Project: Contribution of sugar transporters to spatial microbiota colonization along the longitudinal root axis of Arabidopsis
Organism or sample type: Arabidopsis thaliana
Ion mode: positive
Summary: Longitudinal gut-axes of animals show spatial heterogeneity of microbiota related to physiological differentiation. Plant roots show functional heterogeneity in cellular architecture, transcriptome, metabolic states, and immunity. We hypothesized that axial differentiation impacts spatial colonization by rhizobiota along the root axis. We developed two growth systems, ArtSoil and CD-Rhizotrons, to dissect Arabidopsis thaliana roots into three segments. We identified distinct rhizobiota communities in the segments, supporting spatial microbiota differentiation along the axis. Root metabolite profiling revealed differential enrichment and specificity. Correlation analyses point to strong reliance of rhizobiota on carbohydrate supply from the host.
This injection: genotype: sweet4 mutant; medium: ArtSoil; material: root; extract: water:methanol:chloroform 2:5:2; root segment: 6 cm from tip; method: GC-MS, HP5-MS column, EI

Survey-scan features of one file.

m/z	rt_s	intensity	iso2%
139.0	1027	2.8e3	-
140.0	1027	2.5e3	-
195.0	1027	2.5e3	-
232.0	1027	2.4e3	-
182.0	1027	2.2e3	-
170.0	1027	1.9e3	-
172.0	1027	1.9e3	-
144.0	1027	1.8e3	-
226.0	1027	1.8e3	-
311.1	1027	1.4e3	-
155.0	1027	5.9e3	-
324.1	1027	5.5e3	-
218.1	1027	5.4e3	-
210.1	1027	5.3e3	-
516.3	1027	4.5e3	-
274.1	1027	4.4e3	19
154.0	1027	4.0e3	-
216.0	1027	3.9e3	-
488.2	1027	3.5e3	30
426.2	1027	3.4e3	-
188.0	1027	2.8e3	-
346.1	1027	2.8e3	-
531.3	1027	2.5e3	24
141.1	1027	2.5e3	-
102.0	1027	2.4e3	-
347.1	1027	2.0e3	-
427.1	1027	2.0e3	-
197.0	1027	1.8e3	-
518.2	1027	1.4e3	-
331.0	1028	2.3e3	-
219.0	1028	2.0e3	-
252.0	1028	1.9e3	-
179.0	1028	1.6e3	-
338.0	1028	1.4e3	-
172.0	1032	4.3e3	-
235.0	1032	2.0e3	-
262.0	1032	1.7e3	-
103.0	1032	1.1e4	-
334.1	1032	8.3e3	-
335.1	1032	4.1e3	-
394.1	1032	3.3e3	-
189.0	1032	3.0e3	-
393.1	1032	2.4e3	-
365.1	1032	1.4e3	-
305.1	1032	2.4e3	-
173.0	1032	2.0e3	-
364.1	1032	2.0e3	-
395.1	1032	1.7e3	-
306.0	1032	1.4e3	-
81.0	1033	2.5e3	-
233.1	1033	1.4e3	-
331.1	1033	1.6e3	-
253.0	1036	4.1e3	16
281.0	1037	9.0e3	21
355.1	1037	1.3e4	-
221.1	1037	1.1e4	15
356.1	1037	5.4e3	-
341.0	1037	4.2e3	-
357.0	1037	3.2e3	-
267.0	1037	2.2e3	-
205.0	1037	1.7e3	-
343.0	1037	1.5e3	-
295.0	1038	3.2e3	-
400.9	1038	2.0e3	29
415.0	1038	1.8e3	-
326.9	1038	1.8e3	-
431.1	1038	4.1e3	-
204.1	1038	3.6e3	-
144.0	1039	1.8e3	-
174.0	1039	1.5e3	-
284.2	1040	5.7e3	-
70.0	1040	3.6e3	-
152.1	1040	2.6e3	-
123.0	1040	1.8e3	-
115.0	1040	1.7e3	-
331.1	1042	2.5e3	-
169.0	1042	1.4e3	-
189.0	1042	1.4e3	-
361.2	1043	3.6e3	21
368.1	1043	3.7e3	-
100.0	1043	1.9e3	-
396.1	1043	1.7e3	-
369.1	1043	1.5e3	-
117.0	1043	7.4e3	-
116.0	1044	3.8e3	-
161.0	1044	1.9e3	-
393.1	1053	4.2e3	18
334.1	1053	2.4e3	17
98.1	1055	4.0e3	-
85.0	1055	3.3e3	-
319.1	1057	2.7e3	-
342.1	1057	2.6e3	21
156.0	1057	1.5e3	-
290.1	1058	5.7e3	-
205.0	1058	2.5e3	-
221.0	1062	3.3e3	20
295.0	1062	1.6e3	-
245.0	1063	1.6e3	-
355.2	1067	2.1e3	-
204.1	1068	6.0e3	-
315.1	1070	1.1e4	21
217.1	1070	1.1e4	-
218.0	1070	3.2e3	-
314.0	1070	1.6e3	-
299.1	1070	1.1e4	17
129.0	1070	3.8e3	-
357.1	1070	3.7e3	-
247.1	1070	3.5e3	-
387.1	1070	7.8e3	20
157.0	1070	2.2e3	-
331.0	1070	1.5e3	-
160.0	1070	1.9e3	-
203.0	1071	2.1e3	-
218.1	1074	3.4e3	-
217.1	1075	1.1e4	-
204.1	1075	4.1e3	-
89.0	1075	1.9e3	-
219.0	1075	1.6e3	-
305.0	1075	1.4e3	-
315.1	1075	7.1e3	20
129.0	1075	6.5e3	-
160.1	1075	6.4e3	-
357.1	1075	6.1e3	24
161.0	1075	3.2e3	-
283.0	1075	1.9e3	-
231.0	1075	1.8e3	-
186.0	1075	1.7e3	-
224.9	1075	1.6e3	-
247.1	1075	8.6e3	15
157.0	1075	4.3e3	-
101.0	1075	2.8e3	-
471.2	1075	2.6e3	-
130.0	1075	2.4e3	-
203.0	1075	2.0e3	-
211.0	1075	2.0e3	-
189.0	1075	2.0e3	-
230.0	1075	1.7e3	-
100.0	1075	1.6e3	-
331.1	1075	3.1e3	-
314.1	1075	3.1e3	-
116.0	1075	2.2e3	-
143.0	1075	1.4e3	-
470.1	1079	2.4e3	17
285.2	1081	2.4e3	-
305.1	1081	1.5e3	-
387.1	1083	4.3e3	28
315.0	1083	2.3e3	-
247.1	1083	1.8e3	-
357.1	1083	1.6e3	-
299.0	1083	4.7e3	22
247.0	1083	1.9e3	-
83.0	1085	1.4e3	-
129.0	1087	4.5e3	-
292.1	1090	3.3e3	17
219.0	1090	2.3e3	-
204.0	1091	6.9e3	-
305.1	1091	2.2e3	-
240.1	1092	1.6e3	-
239.1	1092	5.3e3	-
357.0	1094	3.6e3	20
429.1	1094	1.3e4	-
267.0	1094	3.0e3	-
415.0	1094	2.5e3	-
505.1	1094	2.4e3	24
342.0	1094	2.1e3	-
400.9	1094	2.1e3	-
324.9	1094	1.6e3	-
296.0	1094	1.6e3	-
355.1	1094	1.3e4	-
503.1	1094	6.2e3	-
356.1	1094	5.5e3	-
341.0	1094	5.3e3	-
431.1	1094	4.3e3	-
295.1	1094	4.0e3	-
326.9	1094	2.1e3	-
369.1	1094	1.9e3	-
433.1	1094	1.5e3	23
319.1	1095	3.8e3	18
265.0	1095	1.6e3	-
169.0	1095	1.5e3	-
191.0	1095	1.0e4	17
331.1	1095	6.6e3	29
205.0	1095	6.3e3	-
262.1	1095	3.0e3	-
87.0	1095	1.8e3	-
97.0	1095	1.6e3	-
89.0	1095	1.5e3	-
204.0	1095	5.9e3	-
103.0	1095	5.8e3	-
307.1	1095	3.9e3	15
218.1	1095	3.6e3	-
259.1	1095	3.5e3	-
421.2	1095	2.9e3	-
305.1	1095	2.7e3	-
206.1	1095	1.9e3	-
189.0	1095	1.8e3	-
84.0	1095	1.6e3	-
299.0	1096	2.3e3	-
132.0	1102	3.0e3	-
117.0	1102	5.0e3	-
369.3	1102	3.7e3	13
145.0	1102	2.2e3	-
404.1	1103	1.5e3	-
331.1	1105	2.3e3	-
319.1	1105	2.1e3	-
262.1	1105	2.6e3	-
307.1	1105	2.6e3	-
205.0	1105	2.5e3	-
192.0	1105	1.5e3	-
307.1	1108	1.6e3	-
182.1	1109	1.9e3	-
169.0	1109	1.5e3	-
289.0	1110	1.8e3	-
233.0	1111	1.6e3	-
197.0	1111	3.0e3	-
270.0	1112	1.5e3	-
318.1	1113	1.1e4	18
315.1	1113	9.1e3	20
389.1	1113	2.2e3	22
305.1	1113	1.4e3	-
299.0	1113	7.2e3	18
387.1	1113	4.0e3	-
361.1	1114	2.8e3	23
204.1	1114	1.0e4	-
219.0	1114	1.5e3	-
105.0	1115	3.7e3	-
179.0	1115	1.8e3	-
295.0	1118	1.8e3	-
221.0	1118	3.7e3	-
189.0	1118	1.5e3	-
361.2	1119	8.7e3	22
129.0	1119	3.9e3	-
169.0	1119	2.1e3	-
261.1	1119	2.1e3	-
271.0	1119	1.6e3	-
243.0	1119	1.4e3	-
143.0	1119	1.5e3	-
306.1	1119	1.5e3	-
201.0	1123	1.4e3	-
430.2	1126	3.5e3	23
360.1	1126	2.8e3	-
361.1	1126	1.7e3	-
520.2	1126	1.8e3	25
245.0	1126	1.6e3	-
205.0	1127	2.7e3	-
168.9	1129	1.4e3	-
289.1	1130	2.7e3	19
275.1	1137	3.8e3	-
157.0	1137	3.0e3	-
169.0	1137	2.4e3	-
231.1	1137	2.1e3	-
243.0	1137	2.0e3	-
320.1	1137	1.9e3	-
331.1	1137	1.7e3	-
305.1	1137	1.5e3	-
245.0	1137	1.5e3	-
158.0	1137	1.4e3	-
271.1	1137	2.5e3	-
143.0	1137	2.4e3	-
319.1	1137	2.0e3	-
166.0	1138	2.7e3	-
130.1	1140	8.2e3	-
115.0	1140	4.1e3	-
259.1	1140	3.8e3	18
85.0	1140	2.9e3	-
192.0	1140	2.6e3	-
101.0	1140	2.5e3	-
159.0	1140	2.3e3	-
199.0	1140	1.7e3	-
81.0	1140	1.7e3	-
129.0	1141	1.1e4	-
103.0	1141	7.9e3	-
289.1	1141	6.4e3	22
407.2	1141	5.9e3	19
215.0	1141	4.6e3	-
143.0	1141	4.4e3	-
243.1	1141	4.2e3	-
169.0	1141	3.1e3	-
305.1	1141	2.9e3	-
171.0	1141	2.4e3	-
230.0	1141	1.5e3	-
244.0	1141	2.1e3	-
113.0	1141	1.6e3	-
145.0	1141	1.8e3	-
89.0	1142	1.5e3	-
247.0	1142	1.8e3	-
233.0	1142	1.6e3	-
450.2	1142	1.5e3	-
156.0	1142	1.4e3	-
364.2	1142	6.4e3	-
245.1	1142	5.7e3	-
157.0	1142	5.5e3	-
189.0	1142	5.1e3	-
183.0	1142	4.7e3	-
257.0	1142	4.5e3	-
229.1	1142	4.1e3	-
155.1	1142	3.9e3	-
365.1	1142	3.1e3	-
232.0	1142	2.9e3	-
83.0	1142	2.4e3	-
97.0	1142	1.7e3	-
203.0	1142	1.6e3	-
141.0	1142	1.5e3	-
191.1	1142	1.2e4	-
319.1	1142	7.1e3	15
231.1	1142	6.9e3	-
362.1	1142	2.2e3	-
383.3	1143	5.6e3	-
384.3	1143	2.8e3	-
162.9	1143	1.5e3	-
116.0	1144	2.8e3	-
161.0	1144	1.5e3	-
271.0	1146	1.7e3	-
100.0	1146	1.5e3	-
361.1	1146	5.8e3	-
172.0	1146	2.9e3	-
279.0	1147	1.4e3	-
341.0	1148	6.2e3	28
295.1	1148	6.1e3	21
504.1	1148	3.3e3	-
327.0	1148	2.8e3	-
415.1	1148	2.8e3	-
401.0	1148	2.7e3	-
324.9	1148	2.1e3	-
265.0	1148	1.6e3	-
429.1	1148	1.2e4	-
503.1	1148	5.9e3	-
431.1	1148	3.8e3	-
267.0	1148	3.5e3	25
369.1	1148	2.9e3	-
505.1	1148	2.6e3	24
206.0	1155	2.1e3	-
218.0	1155	3.5e3	-
319.1	1155	1.5e3	-
205.0	1155	3.6e3	-
204.1	1155	1.2e4	-
129.0	1155	5.3e3	-
305.1	1155	2.4e3	18
219.0	1155	2.0e3	-
273.1	1155	1.5e3	-
361.1	1156	2.8e3	-
175.0	1156	2.8e3	-
232.0	1156	2.3e3	-
231.0	1156	1.6e3	-
183.0	1157	1.7e3	-
91.0	1159	2.6e3	-
95.0	1160	1.5e3	-
239.2	1160	1.8e3	-
203.1	1160	1.6e3	-
371.3	1160	8.0e3	14
96.9	1161	1.5e3	-
361.2	1167	2.5e3	-
254.0	1168	1.4e3	-
362.1	1168	1.4e3	-
221.0	1171	2.8e3	-
373.2	1171	1.9e3	-
102.0	1171	1.4e3	-
218.1	1171	8.0e3	-
232.1	1171	5.9e3	12
345.1	1171	2.9e3	-
260.1	1171	2.0e3	-
246.1	1171	6.7e3	15
128.0	1171	2.5e3	-
355.1	1171	2.4e3	29
142.0	1171	1.8e3	-
70.0	1171	1.8e3	-
157.0	1171	1.8e3	-
68.0	1171	1.7e3	-
179.0	1171	1.6e3	-
258.1	1171	1.6e3	-
273.1	1171	2.3e3	-
363.1	1172	1.9e3	26
259.0	1172	1.4e3	-
204.1	1173	7.2e3	-
244.1	1173	1.6e3	-
173.0	1173	1.5e3	-
285.0	1173	2.4e3	-
535.3	1173	2.3e3	-
333.1	1173	2.2e3	22
220.1	1173	2.2e3	-
117.0	1173	9.5e3	-
219.1	1173	7.9e3	-
274.1	1173	2.3e3	30
315.0	1173	1.8e3	-
143.0	1174	2.0e3	-
392.1	1174	1.5e3	-
132.0	1175	3.8e3	-
145.0	1175	2.6e3	-
397.3	1175	4.6e3	15
362.1	1176	2.2e3	-
271.0	1176	2.0e3	-
289.0	1176	1.7e3	-
189.0	1176	1.6e3	-
169.0	1176	1.6e3	-
361.1	1176	4.6e3	-
437.2	1176	1.6e3	23
130.0	1185	1.8e3	-
204.1	1185	7.6e3	-
169.0	1185	1.5e3	-
227.0	1186	3.4e3	26
